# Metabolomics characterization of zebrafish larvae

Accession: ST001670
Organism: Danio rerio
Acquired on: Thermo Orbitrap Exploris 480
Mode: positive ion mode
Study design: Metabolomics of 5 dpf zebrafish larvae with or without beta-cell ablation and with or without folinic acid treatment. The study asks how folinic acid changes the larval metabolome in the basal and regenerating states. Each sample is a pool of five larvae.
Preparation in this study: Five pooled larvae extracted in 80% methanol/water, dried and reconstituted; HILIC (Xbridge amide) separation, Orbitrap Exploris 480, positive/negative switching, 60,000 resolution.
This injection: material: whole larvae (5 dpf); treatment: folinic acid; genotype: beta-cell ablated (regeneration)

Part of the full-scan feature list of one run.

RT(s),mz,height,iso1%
152,650.523,2.2e5,-
152,600.469,2.0e5,39
152,599.624,2.0e5,-
152,169.086,1.8e5,-
152,834.602,1.6e5,44
152,251.139,1.6e5,-
152,518.332,1.6e5,-
152,87.736,1.4e5,-
152,223.133,1.3e5,-
152,598.621,1.3e5,-
152,366.003,1.0e5,-
152,388.234,8.6e4,-
152,331.129,8.5e4,-
152,409.244,8.4e4,-
152,597.618,7.4e4,-
152,205.122,7.4e4,-
152,820.589,6.8e4,-
152,428.322,6.7e4,-
152,857.517,5.6e5,57
152,556.442,2.7e5,34
152,780.554,1.8e5,42
152,100.063,1.7e5,-
152,860.539,1.4e5,-
152,350.327,1.4e5,-
152,304.212,9.2e4,-
152,135.055,8.5e4,-
152,778.569,8.4e4,-
152,247.154,8.3e4,-
152,614.484,8.2e4,-
152,872.533,8.0e4,-
152,100.175,7.9e4,-
152,394.352,7.9e4,-
152,482.301,6.8e4,-
153,80.037,2.5e5,-
153,644.494,1.3e5,-
153,688.521,1.2e5,39
153,526.432,8.9e4,-
153,348.069,7.4e4,-
154,326.254,5.9e5,21
154,822.528,4.9e5,45
154,649.520,3.8e5,-
154,786.601,2.9e5,45
154,113.096,2.6e5,-
154,183.101,1.5e5,-
154,438.379,1.0e5,-
154,326.233,9.9e4,-
154,315.163,8.2e4,-
154,130.905,8.0e4,-
154,324.993,7.8e4,-
154,257.222,1.9e5,-
154,345.220,1.4e5,-
154,240.196,1.2e5,-
154,228.079,1.1e5,-
154,568.313,1.1e5,-
154,370.280,1.0e5,-
154,482.405,9.9e4,-
154,202.180,8.9e4,-
154,210.103,8.9e4,-
154,570.458,8.8e4,-
154,784.585,8.2e4,-
154,258.206,7.5e4,-
155,325.249,6.9e5,-
155,888.560,4.1e5,45
155,811.530,3.1e5,-
155,758.570,3.1e5,45
155,611.504,1.8e5,58
155,256.264,1.2e5,-
155,775.604,1.2e5,-
155,871.532,8.9e4,-
155,239.149,7.2e4,-
155,248.059,6.6e4,-
156,188.082,4.0e5,-
156,859.531,2.1e5,-
156,732.551,1.6e5,-
156,748.586,1.2e5,-
156,414.306,7.8e4,-
156,204.105,7.5e4,-
156,583.255,4.7e5,43
156,581.240,1.3e5,-
156,747.573,7.1e4,-
157,255.997,4.2e5,-
157,599.503,3.7e5,43
157,566.336,3.6e5,27
157,158.117,3.4e5,-
157,355.070,2.8e5,-
157,266.106,2.5e5,-
157,446.095,2.3e5,28
157,215.128,1.2e5,-
157,582.245,8.9e4,-
157,848.542,7.9e4,-
157,850.546,7.6e4,-
158,257.995,1.9e5,-
158,211.133,1.7e5,-
158,92.950,1.5e5,-
158,271.119,7.6e4,-
158,276.181,7.5e4,-
158,478.161,6.6e4,-
158,387.079,4.5e5,16
158,137.071,4.2e5,-
158,563.551,2.4e5,36
158,354.337,2.1e5,27
158,341.153,1.2e5,-
158,270.206,1.1e5,-
158,733.555,1.1e5,-
158,720.555,9.5e4,-
158,336.326,9.1e4,-
158,760.513,8.7e4,-
158,474.074,7.9e4,-
158,169.076,7.4e4,-
158,200.128,7.0e4,-
158,519.139,6.8e4,-
159,82.052,4.5e5,-
159,791.627,3.4e5,-
159,346.332,2.9e5,29
159,285.221,2.6e5,-
159,888.647,2.2e5,-
159,100.287,2.0e5,-
159,87.736,1.9e5,-
159,373.098,1.9e5,-
159,554.237,1.5e5,31
159,211.169,1.3e5,-
159,800.616,1.3e5,-
159,295.211,1.3e5,-
159,193.159,1.2e5,-
159,838.632,1.2e5,-
159,750.537,1.1e5,-
159,302.132,1.1e5,-
159,156.077,1.1e5,-
159,188.165,1.1e5,-
159,235.133,1.0e5,-
159,706.540,9.3e4,-
159,357.067,8.8e4,-
159,609.271,8.4e4,-
159,602.523,8.2e4,-
159,161.096,8.1e4,-
159,802.630,7.0e4,-
160,862.632,2.5e5,-
160,852.560,2.3e5,-
160,862.560,1.9e5,-
160,356.264,1.6e5,-
160,879.579,1.6e5,-
160,100.398,9.2e4,-
160,806.694,5.8e5,-
160,191.081,2.7e5,-
160,352.091,1.9e5,-
160,144.138,1.3e5,-
160,334.223,1.0e5,-
160,298.186,9.7e4,-
160,223.118,7.8e4,-
160,312.217,7.6e4,-
160,339.238,7.2e4,-
160,222.052,6.7e4,-
161,279.170,2.0e5,29
161,450.270,1.8e5,-
161,240.144,1.4e5,-
161,133.076,8.8e4,-
161,195.122,8.7e4,-
161,212.068,8.6e4,-
161,300.116,7.7e4,-
162,364.342,6.9e5,21
162,266.033,4.1e5,-
162,805.691,3.6e5,-
162,614.643,3.6e5,-
162,284.170,1.8e5,-
162,496.421,1.8e5,-
162,578.523,1.5e5,-
162,198.185,1.5e5,-
162,853.563,1.3e5,-
162,540.447,1.2e5,33
162,328.197,9.8e4,-
162,400.291,8.3e4,-
162,100.399,7.6e4,-
162,415.232,7.5e4,-
162,180.175,7.0e4,-
162,415.212,6.6e4,-
162,816.647,6.3e5,52
162,169.043,6.1e5,9
162,386.117,5.2e5,18
162,87.625,4.3e5,-
162,347.316,3.7e5,20
162,878.575,3.6e5,-
162,408.368,2.9e5,28
162,613.640,2.2e5,-
162,601.519,2.1e5,-
162,764.607,2.1e5,-
162,526.244,2.1e5,41
162,575.504,1.9e5,-
162,452.395,1.8e5,-
162,863.636,1.5e5,63
162,861.547,1.2e5,-
162,338.163,1.2e5,-
162,889.651,1.2e5,51
162,538.244,1.2e5,-
162,540.199,1.1e5,-
162,863.563,1.1e5,44
162,391.342,1.1e5,-
162,842.664,1.0e5,44
162,344.073,1.0e5,-
162,834.716,9.7e4,-
162,381.118,9.7e4,-
162,824.540,8.8e4,-
162,682.541,8.7e4,61
162,444.316,8.1e4,-
162,372.223,7.6e4,-
162,613.519,6.9e4,-
162,247.094,6.7e4,-
163,144.982,4.7e5,-
163,297.217,3.5e5,-
163,319.140,2.2e5,-
163,804.687,2.0e5,-
163,327.232,1.3e5,-
163,314.179,8.8e4,-
164,766.561,4.6e5,49
164,577.519,4.0e5,-
164,272.132,3.5e5,21
164,792.576,1.9e5,53
164,478.310,1.8e5,34
164,301.212,1.7e5,-
164,394.099,1.7e5,-
164,442.328,1.4e5,-
164,612.637,1.3e5,-
164,411.126,1.2e5,-
164,416.253,1.1e5,-
164,538.301,1.1e5,-
164,749.532,8.4e4,-
164,833.713,8.2e4,-
165,193.143,6.4e5,11
165,92.950,3.6e5,-
165,503.207,1.9e5,35
165,808.548,1.9e5,50
165,93.062,1.7e5,-
165,890.574,1.4e5,-
165,329.189,1.3e5,-
165,201.112,1.0e5,-
165,303.289,1.0e5,-
165,237.170,1.0e5,-
165,216.044,8.9e4,-
165,320.316,8.7e4,-
165,294.101,7.8e4,-
165,252.109,7.6e4,-
165,214.180,4.8e5,16
165,294.191,3.0e5,-
165,188.082,2.8e5,-
165,297.036,2.7e5,-
165,215.128,2.3e5,-
165,210.170,2.3e5,-
165,186.112,1.6e5,-
165,796.512,1.5e5,53
165,218.139,1.2e5,-
165,256.191,1.2e5,-
165,208.097,1.2e5,-
165,448.244,9.8e4,-
165,328.233,9.0e4,-
165,653.426,8.1e4,68
165,149.023,7.8e4,-
166,259.154,6.7e5,13
166,277.165,3.0e5,-
166,724.455,2.8e5,45
166,416.156,2.5e5,22
166,307.071,2.0e5,-
166,294.155,1.7e5,-
166,316.212,1.5e5,-
166,174.149,1.4e5,-
166,596.127,1.3e5,33
166,313.086,1.2e5,-
166,388.227,1.2e5,-
166,298.222,1.0e5,-
166,338.217,9.4e4,-
166,280.049,8.9e4,-
166,492.325,8.4e4,-
166,422.239,8.1e4,-
166,768.481,7.9e4,-
166,190.090,7.9e4,-
166,303.181,7.7e4,-
167,230.175,6.9e5,11
167,750.471,6.5e5,45
167,556.254,2.2e5,33
167,281.196,1.8e5,-
167,342.249,1.8e5,-
167,722.440,1.7e5,40
167,472.281,1.6e5,-
167,260.149,1.5e5,-
167,850.516,1.3e5,50
167,532.312,1.1e5,-
167,219.113,9.6e4,-
167,805.551,7.4e4,-
167,159.113,3.5e5,-
167,146.980,2.7e5,-
167,313.075,1.4e5,-
167,348.126,1.3e5,-
167,225.112,1.2e5,-
167,708.423,9.6e4,-
167,366.137,9.3e4,-
167,305.153,8.5e4,-
167,176.070,8.4e4,-
167,448.193,8.3e4,-
167,325.222,7.9e4,-
167,429.297,6.8e4,-
168,652.538,3.4e5,-
168,85.076,3.4e5,-
168,820.476,3.2e5,57
168,428.312,3.0e5,27
168,309.052,3.0e5,-
168,302.171,2.8e5,-
168,366.202,2.8e5,-
168,565.139,2.1e5,-
168,222.070,2.0e5,-
168,247.111,1.6e5,-
168,552.294,1.4e5,-
168,283.202,1.3e5,-
168,284.185,1.2e5,-
168,363.220,1.2e5,-
168,245.059,1.2e5,-
168,208.133,1.1e5,-
168,697.455,1.1e5,-
168,719.467,9.7e4,83
168,221.092,8.7e4,-
168,606.319,7.6e4,-
168,576.338,7.0e4,-
169,380.182,5.8e5,19
169,752.486,3.8e5,43
169,876.538,3.6e5,61
169,841.716,1.7e5,57
169,756.481,1.7e5,46
169,812.543,1.6e5,48
169,296.170,1.4e5,-
169,674.439,1.2e5,-
169,675.441,1.1e5,-
169,741.481,9.9e4,71
169,794.460,9.7e4,-
169,380.083,9.5e4,-
169,447.182,9.2e4,-
169,620.364,9.0e4,-
169,254.160,8.3e4,-
169,372.169,7.7e4,-
169,430.301,7.7e4,-
169,629.196,6.9e4,-
169,763.492,6.8e4,-
169,108.056,3.5e5,-
169,547.194,3.4e5,-
169,245.138,3.0e5,-
169,801.684,2.6e5,41
169,405.358,1.8e5,-
169,726.471,1.7e5,-
169,205.159,1.5e5,-
169,862.561,1.3e5,-
169,780.481,1.3e5,-
169,397.110,1.3e5,-
169,272.259,1.3e5,-
169,398.275,1.2e5,-
169,432.223,1.2e5,-
169,207.102,7.8e4,-
169,213.112,7.3e4,-
170,257.092,6.8e5,-
170,361.331,6.3e5,23
170,422.384,5.9e5,24
170,887.564,5.5e5,-
170,216.159,5.5e5,-
170,839.560,5.3e5,-
170,313.148,5.1e5,18
170,580.148,4.8e5,-
170,324.138,4.3e5,-
170,705.590,4.1e5,39
170,298.101,3.9e5,-
170,286.102,3.5e5,-
170,814.524,3.3e5,47
170,333.173,3.3e5,-
170,268.089,3.1e5,-
170,447.132,2.9e5,-
170,200.164,2.8e5,-
170,253.165,2.7e5,-
170,239.103,2.5e5,-
170,759.638,2.5e5,-
170,716.450,2.2e5,-
170,209.138,2.2e5,-
170,476.149,2.0e5,-
170,288.219,1.9e5,-
170,148.039,1.8e5,-
170,204.123,1.7e5,-
170,459.146,1.6e5,-
170,172.097,1.6e5,-
170,708.482,1.6e5,-
170,702.471,1.6e5,-
170,676.455,1.6e5,-
170,314.217,1.5e5,-
170,741.590,1.4e5,-
170,358.111,1.4e5,-
170,478.164,1.4e5,-
170,71.031,1.3e5,-
170,315.173,1.2e5,-
170,356.132,1.2e5,-
170,467.414,1.1e5,-
170,263.149,1.1e5,-
170,304.121,9.0e4,-
170,262.111,8.3e4,-
170,228.159,8.3e4,-
171,270.191,4.9e5,-
171,358.140,3.0e5,-
171,361.107,2.3e5,-
171,414.297,2.3e5,-
